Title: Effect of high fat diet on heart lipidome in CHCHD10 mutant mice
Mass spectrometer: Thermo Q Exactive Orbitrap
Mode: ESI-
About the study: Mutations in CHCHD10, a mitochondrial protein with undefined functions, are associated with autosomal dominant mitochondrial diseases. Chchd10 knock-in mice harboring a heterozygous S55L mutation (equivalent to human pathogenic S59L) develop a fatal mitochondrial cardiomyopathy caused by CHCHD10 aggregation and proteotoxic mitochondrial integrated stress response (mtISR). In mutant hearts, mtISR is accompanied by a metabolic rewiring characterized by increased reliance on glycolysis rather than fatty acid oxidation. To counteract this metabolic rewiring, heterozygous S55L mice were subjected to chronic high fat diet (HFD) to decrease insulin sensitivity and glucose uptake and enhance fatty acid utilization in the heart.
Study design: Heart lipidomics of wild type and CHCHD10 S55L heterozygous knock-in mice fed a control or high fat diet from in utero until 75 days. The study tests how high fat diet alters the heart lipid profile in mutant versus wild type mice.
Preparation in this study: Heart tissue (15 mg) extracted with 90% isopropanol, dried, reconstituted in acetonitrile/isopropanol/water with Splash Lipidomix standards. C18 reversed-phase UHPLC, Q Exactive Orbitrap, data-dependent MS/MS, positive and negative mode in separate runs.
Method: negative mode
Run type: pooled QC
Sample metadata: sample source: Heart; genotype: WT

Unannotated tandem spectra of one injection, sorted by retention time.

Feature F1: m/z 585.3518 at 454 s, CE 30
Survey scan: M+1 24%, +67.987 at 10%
61.988 [9999];
283.264 [475];
508.338 [221]

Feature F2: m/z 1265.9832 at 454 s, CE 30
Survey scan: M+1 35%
55.034 [7348];
60.067 [7416];
70.981 [7031];
540.851 [9999];
551.823 [9740];
618.690 [9325]

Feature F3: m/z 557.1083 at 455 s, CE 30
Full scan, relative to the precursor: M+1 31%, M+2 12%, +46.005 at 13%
89.043 [9999];
93.018 [384];
135.854 [376];
136.019 [404];
171.216 [387];
306.782 [420];
319.266 [489];
345.411 [383];
369.732 [368];
398.036 [470]

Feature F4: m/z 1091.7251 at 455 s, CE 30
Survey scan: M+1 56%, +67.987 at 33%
224.069 [983];
283.264 [9999];
508.341 [6323];
509.344 [273];
568.360 [429]

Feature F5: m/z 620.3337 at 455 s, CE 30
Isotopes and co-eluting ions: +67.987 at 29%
61.988 [1564];
78.959 [3408];
96.960 [2246];
96.970 [9999];
283.265 [554]

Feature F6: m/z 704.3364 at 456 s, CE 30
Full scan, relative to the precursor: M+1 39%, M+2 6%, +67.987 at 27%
96.969 [389];
112.986 [9999];
180.973 [360];
283.264 [285];
632.028 [229]

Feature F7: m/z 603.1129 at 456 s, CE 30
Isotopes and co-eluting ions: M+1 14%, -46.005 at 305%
89.043 [9999];
96.993 [579];
157.048 [476];
169.007 [485];
248.990 [866];
260.129 [526];
327.018 [614];
367.027 [998];
387.034 [2014];
557.108 [778]

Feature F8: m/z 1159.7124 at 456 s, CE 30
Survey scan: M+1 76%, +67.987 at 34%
61.942 [442];
73.916 [377];
87.053 [418];
112.986 [9999];
129.986 [492];
283.264 [1863];
332.894 [581];
508.340 [657];
537.803 [533];
692.092 [545]

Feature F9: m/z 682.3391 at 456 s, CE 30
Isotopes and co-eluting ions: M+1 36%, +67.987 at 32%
100.934 [308];
115.921 [9999];
130.984 [2481];
158.976 [5844];
186.977 [320];
281.233 [341];
513.456 [402];
530.088 [360]

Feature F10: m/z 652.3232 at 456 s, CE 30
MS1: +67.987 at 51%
61.988 [2027];
70.099 [938];
76.014 [929];
128.959 [9789];
198.961 [1048];
224.069 [1119];
283.264 [9999];
367.283 [1012];
508.340 [5112];
551.201 [948]

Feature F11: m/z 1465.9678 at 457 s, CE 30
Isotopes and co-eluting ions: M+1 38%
52.346 [6479];
58.649 [7250];
136.726 [8168];
152.483 [8373];
169.651 [8593];
205.433 [8344];
265.218 [8608];
267.275 [8705];
295.567 [9999];
401.391 [8905]

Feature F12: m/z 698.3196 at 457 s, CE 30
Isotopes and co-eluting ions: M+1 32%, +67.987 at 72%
50.960 [289];
106.083 [339];
131.026 [340];
146.961 [5439];
151.996 [330];
174.956 [9999];
216.234 [336];
311.035 [374];
506.935 [393];
680.247 [398]

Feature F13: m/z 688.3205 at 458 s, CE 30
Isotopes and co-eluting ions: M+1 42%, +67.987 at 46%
77.104 [515];
78.959 [655];
96.969 [9999];
164.927 [879];
164.957 [5019];
208.997 [467];
399.029 [581];
422.728 [520];
561.983 [487];
586.562 [531]

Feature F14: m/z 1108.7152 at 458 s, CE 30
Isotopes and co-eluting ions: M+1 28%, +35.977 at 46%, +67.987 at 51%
61.988 [9999];
255.909 [1959];
304.197 [1645];
834.988 [2037];
844.436 [2190]

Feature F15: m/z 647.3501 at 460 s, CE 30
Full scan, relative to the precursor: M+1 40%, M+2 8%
78.959 [9999];
96.969 [2568];
124.007 [240];
357.089 [7695];
647.350 [2915]

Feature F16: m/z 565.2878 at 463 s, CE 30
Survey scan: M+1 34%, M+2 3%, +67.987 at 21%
61.988 [2732];
78.959 [257];
83.102 [230];
196.038 [994];
196.809 [251];
283.264 [9999];
284.268 [1254];
480.307 [2261];
565.284 [1265]

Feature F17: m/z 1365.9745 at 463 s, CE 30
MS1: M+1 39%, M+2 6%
116.855 [6982];
156.014 [7968];
641.281 [9799];
731.528 [9413];
782.228 [9652];
1029.423 [9999]

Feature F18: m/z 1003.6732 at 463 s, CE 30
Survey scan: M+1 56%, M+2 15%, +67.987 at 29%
196.038 [854];
228.181 [355];
283.264 [9999];
395.022 [354];
480.310 [4282];
744.417 [381]

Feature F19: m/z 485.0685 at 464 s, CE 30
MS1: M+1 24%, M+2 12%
230.979 [4121];
240.999 [3503];
248.988 [7924];
259.009 [2553];
288.293 [2754];
289.001 [2837];
307.011 [4794];
327.016 [5429];
367.029 [4665];
387.034 [9999]

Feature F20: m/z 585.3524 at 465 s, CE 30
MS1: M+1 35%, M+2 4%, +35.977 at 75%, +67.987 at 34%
61.988 [9999];
91.976 [518];
101.985 [494];
146.082 [478];
277.123 [947];
331.079 [425];
578.449 [499]

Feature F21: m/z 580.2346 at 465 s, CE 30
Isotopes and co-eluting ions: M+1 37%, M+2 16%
78.959 [8676];
141.960 [2766];
152.996 [9999];
179.893 [2683];
196.895 [7221];
283.264 [6874];
503.185 [1354];
544.212 [1581];
562.219 [1319];
580.236 [8383]

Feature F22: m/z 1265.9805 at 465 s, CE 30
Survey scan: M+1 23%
94.953 [7446];
159.175 [7328];
192.238 [8256];
212.846 [8456];
226.114 [7631];
428.177 [8456];
1105.896 [9999]

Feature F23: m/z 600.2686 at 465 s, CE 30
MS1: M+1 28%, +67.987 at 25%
78.959 [401];
96.960 [1651];
96.969 [256];
196.039 [953];
273.115 [262];
283.264 [9999];
372.793 [264];
397.903 [265];
480.311 [4011];
480.383 [416]

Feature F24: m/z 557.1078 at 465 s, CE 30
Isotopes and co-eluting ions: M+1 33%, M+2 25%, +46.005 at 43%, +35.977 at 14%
52.438 [372];
60.573 [339];
73.593 [394];
89.043 [9999];
91.808 [898];
96.993 [512];
99.243 [411];
126.835 [384];
137.367 [405];
178.471 [430]

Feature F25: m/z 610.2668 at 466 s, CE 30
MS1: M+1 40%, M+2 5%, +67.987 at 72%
68.024 [524];
78.959 [3549];
164.927 [3076];
196.039 [6664];
223.964 [817];
298.001 [4035];
403.193 [3476];
441.490 [641];
555.536 [576];
564.263 [9999]

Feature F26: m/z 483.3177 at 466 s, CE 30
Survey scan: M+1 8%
78.959 [729];
196.038 [514];
197.042 [623];
198.043 [440];
283.265 [3147];
284.267 [9999];
285.271 [6518];
286.273 [7846];
453.516 [348];
483.322 [4384]

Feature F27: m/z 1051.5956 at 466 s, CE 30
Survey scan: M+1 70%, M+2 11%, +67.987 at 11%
118.905 [513];
196.038 [903];
283.264 [9999];
311.869 [535];
480.309 [4943];
591.540 [601];
786.702 [574];
794.694 [495];
832.882 [541];
1038.687 [557]

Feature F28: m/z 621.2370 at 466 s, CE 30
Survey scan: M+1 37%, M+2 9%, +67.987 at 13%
61.988 [1463];
78.959 [7987];
96.969 [4560];
179.893 [1398];
280.976 [3166];
283.263 [3318];
308.970 [1457];
357.089 [5917];
473.200 [4279];
529.224 [9999]

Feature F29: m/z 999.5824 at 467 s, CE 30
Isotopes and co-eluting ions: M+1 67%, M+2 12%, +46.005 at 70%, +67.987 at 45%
78.886 [360];
196.038 [743];
209.224 [453];
283.264 [9999];
337.901 [383];
480.311 [4035];
525.867 [428]

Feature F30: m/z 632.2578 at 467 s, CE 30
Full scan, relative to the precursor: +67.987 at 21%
82.880 [507];
127.066 [529];
196.038 [1308];
238.750 [604];
283.264 [9999];
447.393 [617];
480.306 [4606]

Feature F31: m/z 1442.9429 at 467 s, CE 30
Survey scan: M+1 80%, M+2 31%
63.052 [255];
179.137 [292];
196.039 [574];
283.264 [9999];
320.661 [351];
445.703 [325];
480.310 [5458]

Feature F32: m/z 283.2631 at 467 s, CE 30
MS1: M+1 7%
82.128 [454];
89.333 [453];
91.809 [644];
199.744 [541];
212.007 [451];
245.279 [492];
265.500 [542];
283.264 [9999]

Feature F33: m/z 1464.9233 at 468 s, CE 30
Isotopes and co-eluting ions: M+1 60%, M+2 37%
53.997 [258];
196.038 [388];
280.125 [318];
283.264 [9999];
373.454 [312];
407.723 [315];
474.706 [321];
480.309 [3930];
618.924 [327]

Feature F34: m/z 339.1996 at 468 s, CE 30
71.846 [219];
84.606 [228];
86.547 [254];
91.808 [1949];
183.012 [588];
201.987 [247];
339.200 [9999]

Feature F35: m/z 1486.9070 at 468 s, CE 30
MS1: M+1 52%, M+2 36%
52.064 [500];
283.265 [9999];
480.307 [4643];
787.602 [785];
940.252 [770]

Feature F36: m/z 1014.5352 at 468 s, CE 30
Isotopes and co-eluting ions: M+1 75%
56.914 [6059];
72.915 [7148];
158.867 [8080];
612.788 [9916];
649.897 [8974];
680.578 [9184];
867.732 [8900];
951.658 [9999];
1011.064 [9481]

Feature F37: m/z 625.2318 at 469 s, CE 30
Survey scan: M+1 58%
78.959 [5922];
141.915 [2496];
222.014 [2357];
285.978 [5488];
579.228 [9999];
619.304 [2798]

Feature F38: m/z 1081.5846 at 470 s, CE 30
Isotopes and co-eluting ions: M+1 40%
65.996 [588];
85.052 [677];
96.960 [861];
115.920 [830];
283.264 [9999];
382.178 [850];
480.309 [3791];
612.392 [812]

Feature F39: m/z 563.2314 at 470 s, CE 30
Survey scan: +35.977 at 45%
57.924 [1435];
78.959 [3913];
179.893 [1880];
196.896 [1937];
226.233 [1710];
260.950 [2900];
283.266 [2683];
563.232 [9999]

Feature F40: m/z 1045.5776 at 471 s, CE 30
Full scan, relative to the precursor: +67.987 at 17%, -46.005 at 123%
81.957 [2043];
124.897 [2049];
195.994 [1896];
316.747 [1941];
331.962 [4367];
449.040 [2636];
467.051 [9999];
546.768 [2583];
602.578 [2251];
916.516 [2226]

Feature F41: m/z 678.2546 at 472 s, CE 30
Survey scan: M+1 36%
69.097 [985];
141.929 [1218];
164.926 [1127];
196.038 [5566];
223.962 [987];
298.002 [1034];
360.991 [1131];
413.219 [1647];
564.266 [9999];
572.462 [1090]

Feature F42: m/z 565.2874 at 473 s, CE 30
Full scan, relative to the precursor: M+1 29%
61.988 [2157];
78.959 [381];
196.038 [958];
283.264 [9999];
284.269 [951];
480.310 [2232];
481.312 [304];
565.289 [1261]

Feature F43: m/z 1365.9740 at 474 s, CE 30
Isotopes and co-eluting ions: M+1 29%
65.081 [6601];
71.966 [7177];
83.089 [7045];
221.893 [8051];
242.048 [9877];
311.718 [8427];
600.897 [9452];
1066.336 [9999]

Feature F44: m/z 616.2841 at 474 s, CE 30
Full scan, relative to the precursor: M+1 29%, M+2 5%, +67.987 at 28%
140.012 [203];
196.038 [1232];
283.264 [9999];
283.290 [230];
480.309 [4626];
548.294 [461]

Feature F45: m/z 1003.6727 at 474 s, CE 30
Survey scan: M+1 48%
140.012 [368];
196.038 [640];
283.264 [9999];
480.308 [4404];
518.120 [470];
987.285 [476]

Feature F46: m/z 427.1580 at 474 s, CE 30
99.926 [9481];
104.066 [699];
115.921 [9999];
116.929 [3435];
138.058 [756];
161.114 [1150];
223.878 [840];
266.266 [705];
266.703 [799];
336.724 [914]

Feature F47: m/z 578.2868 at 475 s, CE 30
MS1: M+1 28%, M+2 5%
96.960 [1518];
196.038 [1059];
214.050 [229];
283.264 [9999];
480.310 [3369]

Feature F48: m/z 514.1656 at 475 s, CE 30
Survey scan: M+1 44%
99.926 [9999];
115.921 [5859];
121.090 [1423];
161.959 [1525];
272.970 [2127];
310.662 [1515]

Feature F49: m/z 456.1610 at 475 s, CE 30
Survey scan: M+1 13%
66.968 [1522];
99.926 [9999];
115.921 [4043];
116.928 [3281];
333.877 [2115]

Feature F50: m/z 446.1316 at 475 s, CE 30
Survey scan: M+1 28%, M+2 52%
99.926 [1141];
115.921 [451];
116.929 [1621];
118.900 [9999];
118.924 [2293];
134.895 [643];
135.902 [391];
150.890 [640];
331.696 [332];
446.133 [649]

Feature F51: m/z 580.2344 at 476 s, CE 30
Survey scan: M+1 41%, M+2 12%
78.959 [8388];
115.920 [1673];
141.960 [3833];
152.996 [7563];
179.893 [2030];
196.895 [5849];
283.264 [6996];
285.271 [1775];
544.213 [1644];
580.235 [9999]

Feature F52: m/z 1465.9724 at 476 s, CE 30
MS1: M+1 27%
89.875 [4406];
141.847 [4709];
165.958 [4560];
196.246 [4772];
283.264 [9999];
398.463 [5283];
483.507 [5971];
598.147 [6039];
715.911 [5414]

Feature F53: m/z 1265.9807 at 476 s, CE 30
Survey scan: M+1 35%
73.949 [7270];
195.858 [7577];
348.691 [9999];
389.409 [7675]

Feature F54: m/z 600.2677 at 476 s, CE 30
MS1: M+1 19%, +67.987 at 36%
78.959 [397];
96.960 [1661];
140.013 [388];
196.038 [645];
283.264 [9999];
388.923 [300];
412.273 [318];
480.309 [3174];
496.395 [274];
592.578 [312]

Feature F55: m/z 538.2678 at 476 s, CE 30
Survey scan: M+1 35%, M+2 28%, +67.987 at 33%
140.013 [345];
196.038 [556];
227.226 [241];
283.264 [9999];
480.308 [2356];
538.269 [1097]

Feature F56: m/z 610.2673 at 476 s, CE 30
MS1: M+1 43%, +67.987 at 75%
78.959 [3776];
164.927 [1398];
196.037 [7343];
223.966 [1869];
298.002 [6381];
403.194 [4196];
427.943 [1061];
518.251 [1324];
564.262 [9999]

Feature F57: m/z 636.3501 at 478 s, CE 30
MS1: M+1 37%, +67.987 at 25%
112.986 [9999];
133.014 [1882];
153.125 [1072];
235.162 [1002]

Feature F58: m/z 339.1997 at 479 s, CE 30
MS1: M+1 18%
61.945 [203];
62.905 [179];
183.012 [790];
339.200 [9999]

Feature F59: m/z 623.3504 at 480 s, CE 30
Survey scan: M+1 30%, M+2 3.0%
61.988 [431];
78.959 [9999];
96.969 [1743];
119.947 [438];
223.992 [391];
260.936 [350];
340.014 [350];
357.089 [3369];
448.079 [365];
623.350 [6020]

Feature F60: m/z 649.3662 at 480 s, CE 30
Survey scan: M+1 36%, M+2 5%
78.959 [9999];
96.970 [2588];
190.183 [518];
283.263 [743];
339.080 [600];
357.090 [4477];
505.016 [568];
542.094 [586];
624.768 [598];
649.367 [6093]

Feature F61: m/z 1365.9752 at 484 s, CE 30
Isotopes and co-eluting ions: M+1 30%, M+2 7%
75.939 [7616];
81.955 [9999];
203.810 [8354];
352.211 [8744];
366.080 [9433];
386.129 [8979];
944.396 [9257]

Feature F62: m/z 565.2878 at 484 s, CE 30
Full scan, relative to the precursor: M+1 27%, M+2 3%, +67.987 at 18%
61.988 [2881];
78.085 [372];
196.038 [491];
283.264 [9999];
385.213 [534];
423.726 [461];
432.297 [475];
480.307 [1947];
565.286 [1610]

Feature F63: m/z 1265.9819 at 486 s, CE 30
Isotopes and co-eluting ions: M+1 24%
55.083 [4802];
77.016 [7319];
190.078 [6264];
577.259 [7128];
726.730 [8066];
791.461 [7909];
966.712 [8857];
990.888 [9999];
994.518 [8783]

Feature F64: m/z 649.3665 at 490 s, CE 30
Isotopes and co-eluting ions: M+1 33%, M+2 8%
61.988 [626];
78.959 [9999];
96.970 [2754];
357.089 [4467];
649.366 [6215]

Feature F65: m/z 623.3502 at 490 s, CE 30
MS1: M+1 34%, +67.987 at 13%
61.988 [419];
78.959 [9999];
96.969 [2270];
357.089 [5873];
421.971 [394];
428.453 [435];
483.960 [441];
490.768 [363];
623.350 [5820]

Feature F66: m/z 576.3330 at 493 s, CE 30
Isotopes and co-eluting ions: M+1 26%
52.315 [279];
53.487 [319];
61.988 [9999];
71.409 [322];
104.740 [290];
163.638 [339];
212.487 [319]

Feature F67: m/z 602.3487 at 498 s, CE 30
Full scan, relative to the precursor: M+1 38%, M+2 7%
61.988 [9999];
236.094 [234];
246.268 [231];
535.254 [258]

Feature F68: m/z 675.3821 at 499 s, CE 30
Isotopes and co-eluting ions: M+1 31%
61.988 [610];
72.959 [410];
78.959 [9999];
96.970 [2915];
122.141 [434];
357.090 [4419];
453.669 [502];
487.342 [536];
555.188 [509];
675.384 [5141]

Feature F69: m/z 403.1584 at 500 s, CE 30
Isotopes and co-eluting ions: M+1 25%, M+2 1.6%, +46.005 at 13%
87.035 [382];
99.926 [9999];
115.921 [5073];
116.928 [5551];
156.026 [397];
167.962 [382];
177.177 [378];
281.249 [1727];
403.156 [2636]

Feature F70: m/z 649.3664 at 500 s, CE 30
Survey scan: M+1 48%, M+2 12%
60.988 [347];
61.988 [408];
71.965 [369];
78.959 [9999];
96.969 [2219];
153.033 [383];
255.006 [501];
355.367 [418];
357.090 [3603];
649.368 [4692]

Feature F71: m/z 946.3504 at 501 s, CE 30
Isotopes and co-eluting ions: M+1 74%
52.076 [250];
61.988 [9999];
82.910 [346];
152.066 [282];
306.168 [292];
443.127 [306];
457.675 [313]

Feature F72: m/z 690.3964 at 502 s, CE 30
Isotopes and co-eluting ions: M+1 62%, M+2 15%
99.926 [9999];
115.921 [3647];
116.929 [1972];
303.231 [630];
386.155 [1416];
419.156 [969];
446.675 [666];
602.229 [630];
636.815 [691];
690.391 [3300]

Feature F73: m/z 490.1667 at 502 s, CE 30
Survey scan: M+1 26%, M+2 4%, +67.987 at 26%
86.084 [1692];
99.926 [9999];
115.921 [7006];
143.917 [1676];
394.367 [1700]

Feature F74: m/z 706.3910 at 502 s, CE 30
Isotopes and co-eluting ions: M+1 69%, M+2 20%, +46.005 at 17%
57.950 [582];
99.926 [9560];
101.987 [537];
115.921 [4819];
116.929 [5551];
162.869 [758];
403.158 [9999];
567.689 [701];
674.377 [663]

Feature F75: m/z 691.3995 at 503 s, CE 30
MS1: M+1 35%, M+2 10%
99.926 [9999];
100.926 [1290];
115.921 [2267];
116.929 [1301];
245.851 [1199];
378.827 [1198];
386.157 [1152];
402.149 [1193];
478.914 [1326];
691.405 [7109]

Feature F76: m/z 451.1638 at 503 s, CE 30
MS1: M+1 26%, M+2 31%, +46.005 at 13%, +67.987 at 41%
77.030 [1800];
78.928 [1944];
89.926 [3960];
90.934 [9999];
314.228 [2406]

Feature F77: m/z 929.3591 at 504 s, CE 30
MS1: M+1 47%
78.959 [9999];
302.732 [7021];
460.024 [8158];
600.469 [7328];
652.512 [8305];
885.534 [7724]

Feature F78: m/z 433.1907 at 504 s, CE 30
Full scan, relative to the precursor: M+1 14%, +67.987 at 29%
65.999 [590];
68.097 [734];
118.966 [2751];
160.977 [2539];
176.209 [641];
217.144 [693];
266.167 [696];
387.185 [1032];
433.191 [9999]

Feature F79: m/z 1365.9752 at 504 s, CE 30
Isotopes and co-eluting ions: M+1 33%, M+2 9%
56.042 [6269];
110.036 [6528];
368.750 [7773];
472.578 [7436];
893.420 [8954];
902.647 [7690];
1135.323 [8979];
1237.358 [8871];
1246.792 [9999]

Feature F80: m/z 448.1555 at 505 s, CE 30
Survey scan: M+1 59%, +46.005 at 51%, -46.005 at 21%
85.979 [286];
99.926 [8437];
106.145 [299];
115.894 [253];
115.921 [9999];
116.928 [2447];
144.871 [461];
144.923 [1361];
253.017 [359];
403.158 [1750]

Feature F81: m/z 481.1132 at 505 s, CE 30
78.959 [364];
140.012 [336];
162.893 [3786];
196.038 [1357];
283.264 [9999];
283.295 [355];
284.268 [6191];
408.306 [214];
409.311 [2873];
449.123 [3669]

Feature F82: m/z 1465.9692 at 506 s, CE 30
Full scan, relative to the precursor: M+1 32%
124.074 [6977];
248.167 [7011];
422.859 [9389];
664.460 [9003];
960.302 [8861];
1071.343 [9999]

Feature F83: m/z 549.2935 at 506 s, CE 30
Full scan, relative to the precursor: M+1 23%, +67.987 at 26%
61.988 [2387];
78.959 [3115];
140.012 [2492];
196.039 [3005];
267.269 [2345];
284.269 [525];
364.119 [476];
464.315 [9999];
465.315 [1514];
549.292 [2956]

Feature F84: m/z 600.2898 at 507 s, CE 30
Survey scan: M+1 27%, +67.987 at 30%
77.028 [254];
78.959 [1251];
140.012 [1219];
196.038 [3266];
221.172 [224];
267.269 [1503];
283.265 [465];
363.125 [266];
464.314 [9999];
532.297 [338]

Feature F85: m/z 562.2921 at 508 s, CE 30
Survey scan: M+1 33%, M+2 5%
78.959 [2810];
96.960 [1808];
140.012 [2096];
196.038 [3144];
209.802 [268];
267.269 [2396];
296.299 [273];
403.260 [367];
404.275 [325];
464.315 [9999]

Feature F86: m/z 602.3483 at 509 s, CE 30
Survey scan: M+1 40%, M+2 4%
61.988 [9999];
81.109 [204];
143.096 [200];
296.927 [249];
368.262 [254];
466.322 [482];
506.820 [215]

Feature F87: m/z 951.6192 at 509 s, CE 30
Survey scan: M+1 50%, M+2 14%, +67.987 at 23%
64.928 [642];
78.959 [3527];
114.866 [754];
140.011 [3078];
193.194 [861];
196.038 [4289];
258.932 [861];
267.269 [1651];
401.382 [790];
464.316 [9999]

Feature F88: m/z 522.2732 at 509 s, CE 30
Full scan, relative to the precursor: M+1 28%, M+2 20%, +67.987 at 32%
78.959 [3376];
102.937 [653];
140.012 [2861];
160.893 [1301];
189.137 [597];
196.038 [5580];
267.270 [3672];
403.267 [666];
464.314 [9999];
522.271 [2221]

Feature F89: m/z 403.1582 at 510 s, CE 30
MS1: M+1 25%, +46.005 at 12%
88.112 [504];
89.921 [566];
99.926 [9999];
115.921 [5205];
116.928 [5952];
136.067 [552];
403.159 [3466]

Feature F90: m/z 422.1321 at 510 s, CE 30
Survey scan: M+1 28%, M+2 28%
99.926 [1009];
118.900 [9999];
118.924 [3361];
160.036 [480];
209.093 [632];
386.150 [567];
422.133 [1955]

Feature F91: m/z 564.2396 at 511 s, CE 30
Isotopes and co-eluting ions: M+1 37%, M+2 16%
78.959 [9999];
96.969 [1400];
152.995 [1505];
179.892 [1861];
196.895 [5712];
252.305 [1488];
283.264 [2680];
421.268 [2259];
536.241 [1804];
564.237 [2167]

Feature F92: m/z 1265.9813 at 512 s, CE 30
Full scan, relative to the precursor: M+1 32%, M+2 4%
58.074 [7197];
194.127 [9535];
336.778 [8183];
354.790 [9086];
662.463 [9999]

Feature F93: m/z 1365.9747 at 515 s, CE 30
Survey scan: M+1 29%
52.323 [7699];
55.653 [6630];
86.692 [7245];
97.927 [7895];
105.327 [7695];
151.276 [8173];
163.475 [7900];
393.510 [8212];
653.860 [8852];
1254.831 [9999]

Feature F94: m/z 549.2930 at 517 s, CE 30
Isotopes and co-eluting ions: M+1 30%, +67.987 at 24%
61.988 [2773];
78.959 [4084];
140.012 [1239];
196.038 [4304];
267.269 [2712];
280.960 [615];
437.535 [688];
464.314 [9999];
465.319 [693];
549.288 [1416]

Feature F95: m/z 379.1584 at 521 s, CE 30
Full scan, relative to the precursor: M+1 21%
99.926 [9999];
115.921 [4526];
116.929 [9970];
146.961 [973];
174.956 [3247];
268.337 [650];
293.324 [691];
311.169 [4494];
369.249 [741];
379.158 [7436]

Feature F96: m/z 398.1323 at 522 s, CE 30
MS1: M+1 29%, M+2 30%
99.926 [5854];
115.921 [2624];
116.929 [2485];
118.900 [9999];
118.924 [6108];
135.902 [2673];
308.140 [619];
362.156 [4304];
363.404 [702];
398.132 [8573]

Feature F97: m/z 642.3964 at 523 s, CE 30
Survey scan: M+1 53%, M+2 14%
99.926 [9999];
115.921 [707];
116.929 [733];
131.138 [521];
230.740 [573];
279.233 [3413];
362.156 [6703];
395.153 [595];
635.856 [571];
642.397 [5707]

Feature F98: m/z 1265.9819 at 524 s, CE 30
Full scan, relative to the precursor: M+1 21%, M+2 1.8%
58.083 [7001];
92.125 [8227];
515.275 [9999];
1044.966 [8964]

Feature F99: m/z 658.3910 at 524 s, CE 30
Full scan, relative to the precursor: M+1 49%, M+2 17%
70.954 [307];
99.926 [4509];
115.921 [2954];
116.928 [4636];
367.157 [339];
379.158 [9999];
393.140 [461]

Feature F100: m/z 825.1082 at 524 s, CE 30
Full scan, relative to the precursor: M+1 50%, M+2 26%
94.997 [9999];
121.913 [4387];
155.014 [4604];
173.025 [7524];
210.865 [4538];
329.047 [7040];
376.000 [4406];
560.234 [4602];
594.703 [4470];
772.793 [5566]
